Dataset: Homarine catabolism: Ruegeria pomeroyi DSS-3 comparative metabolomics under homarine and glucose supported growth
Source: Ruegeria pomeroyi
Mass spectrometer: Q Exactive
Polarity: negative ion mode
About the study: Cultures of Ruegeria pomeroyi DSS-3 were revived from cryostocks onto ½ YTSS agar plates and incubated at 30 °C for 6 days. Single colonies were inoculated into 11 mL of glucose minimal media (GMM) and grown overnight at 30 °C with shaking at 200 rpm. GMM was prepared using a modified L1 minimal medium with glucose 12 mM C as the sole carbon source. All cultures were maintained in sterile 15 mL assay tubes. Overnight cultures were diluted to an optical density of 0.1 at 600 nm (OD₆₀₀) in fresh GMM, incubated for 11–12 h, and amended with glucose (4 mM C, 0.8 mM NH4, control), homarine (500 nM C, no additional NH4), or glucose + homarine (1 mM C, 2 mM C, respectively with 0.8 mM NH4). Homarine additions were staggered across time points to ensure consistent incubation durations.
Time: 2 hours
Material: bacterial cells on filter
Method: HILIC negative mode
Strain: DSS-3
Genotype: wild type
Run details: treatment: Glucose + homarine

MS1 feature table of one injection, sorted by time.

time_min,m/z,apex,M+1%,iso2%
20.00,96.9836,3.7e4,-,-
20.03,71.0125,3.8e4,-,-
20.06,213.0885,5.1e4,-,-
20.07,120.9712,4.5e4,-,-
20.09,61.0007,2.6e5,-,-
20.09,146.0713,1.1e5,-,-
20.09,61.0359,1.0e5,-,-
20.09,115.0138,4.5e4,-,-
20.11,214.0812,1.1e5,-,-
20.11,107.0370,5.3e4,-,-
20.11,118.9409,4.2e4,-,-
20.11,230.1046,4.1e4,-,-
20.11,199.0619,4.1e4,-,-
20.12,168.0406,5.1e4,-,-
20.12,117.0909,3.7e4,-,-
20.12,280.9042,3.6e4,-,-
20.12,149.0346,3.5e4,-,-
20.14,84.0191,9.1e4,-,-
20.14,79.0289,4.0e4,-,-
20.14,217.0726,4.0e4,-,-
20.16,66.0085,3.0e5,-,-
20.16,86.0235,2.4e5,-,-
20.16,97.0395,1.9e5,-,-
20.16,113.0345,1.3e5,-,-
20.16,94.0034,7.6e4,-,-
20.16,104.0241,7.4e4,-,-
20.16,176.0458,6.3e4,-,-
20.16,141.0295,5.2e4,-,-
20.16,141.0659,4.9e4,-,-
20.16,94.0398,4.4e4,-,-
20.16,115.0501,4.3e4,-,-
20.16,162.0299,4.2e4,-,-
20.16,99.0551,4.0e4,-,-
20.16,207.0883,3.9e4,-,-
20.16,176.0569,3.9e4,-,-
20.16,174.0776,3.5e4,-,-
20.16,185.0461,3.5e4,-,-
20.16,127.0137,3.4e4,-,-
20.17,142.0400,5.3e4,-,-
20.19,61.0088,7.8e4,-,-
20.19,61.0020,6.4e4,-,-
20.19,147.0553,4.0e4,-,-
20.22,154.0613,5.4e4,-,-
20.22,164.0820,5.4e4,-,-
20.22,176.0820,4.8e4,-,-
20.23,161.0459,1.4e5,-,-
20.23,225.0890,6.3e4,-,-
20.23,159.0303,6.2e4,-,-
20.23,158.0715,5.1e4,-,-
20.23,153.0296,4.7e4,-,-
20.23,243.0997,4.3e4,-,-
20.25,228.0696,3.6e4,-,-
20.27,95.0602,4.3e4,-,-
20.30,320.8956,5.2e4,-,-
20.30,197.9573,3.8e4,-,-
20.30,61.0270,3.7e4,-,-
20.35,284.2676,4.8e4,-,-
20.36,61.0165,1.2e5,-,-
20.36,213.0890,4.7e4,-,-
20.36,159.0303,4.5e4,-,-
20.38,239.1048,3.5e4,-,-
20.39,230.1044,4.1e4,-,-
20.43,203.0568,5.3e4,-,-
20.43,137.0539,4.0e4,-,-
20.46,180.0408,3.3e4,-,-
20.49,205.0941,5.7e4,-,-
20.49,141.0295,4.9e4,-,-
20.49,232.0837,4.6e4,-,-
20.49,199.0618,4.4e4,-,-
20.49,169.0511,4.3e4,-,-
20.50,61.0267,4.9e4,-,-
20.52,61.0166,1.5e5,-,-
20.52,173.1036,1.1e5,-,-
20.52,200.0573,4.7e4,-,-
20.52,144.9745,4.5e4,-,-
20.52,117.0446,3.9e4,-,-
20.54,162.0299,4.0e4,-,-
20.54,153.0297,3.7e4,-,-
20.58,185.0462,4.3e4,-,-
20.60,165.0406,3.7e4,-,-
20.62,142.0400,4.8e4,-,-
20.63,138.0924,8.7e4,-,-
20.65,96.0191,3.7e4,-,-
20.66,132.9832,4.2e4,-,-
20.68,76.0027,7.0e4,-,-
20.68,141.0658,3.4e4,-,-
20.69,115.0501,5.0e4,-,-
20.69,61.0267,4.7e4,-,-
20.69,196.0622,4.5e4,-,-
20.77,121.0396,2.3e5,-,-
20.77,200.0937,6.0e4,-,-
20.77,153.0296,5.6e4,-,-
20.77,147.0303,5.6e4,-,-
20.77,162.0300,5.5e4,-,-
20.77,158.0715,4.7e4,-,-
20.80,197.9572,3.5e4,-,-
20.82,237.1243,4.7e4,-,-
20.82,61.0049,4.1e4,-,-
20.82,118.9409,3.6e4,-,-
20.84,61.0167,1.6e5,-,-
20.84,61.0088,6.5e4,-,-
20.84,336.8985,3.9e4,-,-
20.84,228.0696,3.5e4,-,-
20.85,76.9868,1.2e5,-,-
20.85,61.0162,9.4e4,-,-
20.85,248.9732,4.9e4,-,-
20.85,199.0733,4.2e4,-,-
20.87,97.0395,2.0e5,-,-
20.87,94.0286,1.0e5,-,-
20.87,115.0137,5.3e4,-,-
20.87,99.0551,4.9e4,-,-
20.87,168.0406,4.6e4,-,-
20.87,155.0452,4.5e4,-,-
20.87,116.9584,4.1e4,-,-
20.88,94.9918,2.3e5,-,-
20.88,82.0479,4.5e4,-,-
20.90,61.0262,4.3e4,-,-
20.91,200.0572,5.1e4,-,-
20.91,107.0369,4.6e4,-,-
20.91,199.1699,4.5e4,-,-
20.91,229.0840,3.7e4,-,-
20.93,172.9695,4.2e4,-,-
20.95,120.9712,4.5e4,-,-
20.96,61.0270,4.9e4,-,-
20.96,115.0057,3.7e4,-,-
20.98,61.0164,1.6e5,-,-
20.98,226.8061,4.9e4,-,-
20.98,115.0290,3.8e4,-,-
20.99,177.0411,5.7e4,-,-
20.99,61.0057,4.7e4,-,-
21.01,140.9645,9.7e4,-,-
21.01,61.0087,7.3e4,-,-
21.01,99.0551,4.2e4,-,-
21.03,61.0172,1.2e5,-,-
21.03,188.9387,5.1e4,-,-
21.03,220.9358,4.8e4,-,-
21.04,232.0837,4.2e4,-,-
21.06,168.0771,4.1e4,-,-
21.11,143.0353,3.5e4,-,-
21.12,167.0567,4.0e4,-,-
21.14,92.0323,6.3e4,-,-
21.14,246.0996,4.2e4,-,-
21.14,123.8998,3.9e4,-,-
21.14,276.9316,3.6e4,-,-
21.15,82.0479,4.3e4,-,-
21.18,74.9925,2.9e5,-,-
21.18,284.2677,5.4e4,-,-
21.18,188.0937,3.7e4,-,-
21.18,213.0879,3.5e4,-,-
21.18,118.0079,3.5e4,-,-
21.20,164.0650,4.2e4,-,-
21.22,108.0191,3.4e5,-,-
21.22,90.0085,2.1e5,-,-
21.22,186.0778,2.1e5,-,-
21.22,173.0460,2.0e5,-,-
21.22,84.0191,1.9e5,-,-
21.22,172.0621,1.7e5,-,-
21.22,127.0502,1.5e5,-,-
21.22,98.0347,1.2e5,-,-
21.22,104.0242,9.9e4,-,-
21.22,79.0289,9.1e4,-,-
21.22,165.0408,6.9e4,-,-
21.22,158.0350,6.4e4,-,-
21.22,61.0173,5.9e4,-,-
21.22,115.0501,5.7e4,-,-
21.22,182.0563,5.5e4,-,-
21.22,168.0406,5.5e4,-,-
21.22,141.0659,5.4e4,-,-
21.22,149.0347,5.4e4,-,-
21.22,164.0569,5.3e4,-,-
21.22,112.0028,5.2e4,-,-
21.22,94.0398,5.0e4,-,-
21.22,207.0882,4.9e4,-,-
21.22,155.0354,4.9e4,-,-
21.22,144.0193,4.7e4,-,-
21.22,158.0715,4.6e4,-,-
21.22,217.0726,4.4e4,-,-
21.22,218.0680,4.4e4,-,-
21.22,108.0443,4.3e4,-,-
21.22,102.0185,4.3e4,-,-
21.22,196.0622,4.1e4,-,-
21.22,190.0615,3.9e4,-,-
21.22,96.0191,3.9e4,-,-
21.22,172.0507,3.4e4,-,-
21.23,161.0823,7.5e4,-,-
21.23,119.0352,4.7e4,-,-
21.23,153.0296,4.3e4,-,-
21.25,188.9537,4.1e4,-,-
21.25,147.0554,3.9e4,-,-
21.26,73.0157,6.2e4,-,-
21.26,129.0546,4.8e4,-,-
21.26,123.0301,4.8e4,-,-
21.26,320.8955,4.1e4,-,-
21.28,169.0511,5.3e4,-,-
21.30,214.0802,1.1e5,-,-
21.31,74.9925,2.9e5,-,-
21.31,61.0006,2.8e5,-,-
21.31,61.0359,1.0e5,-,-
21.31,61.0260,6.3e4,-,-
21.31,117.0447,3.9e4,-,-
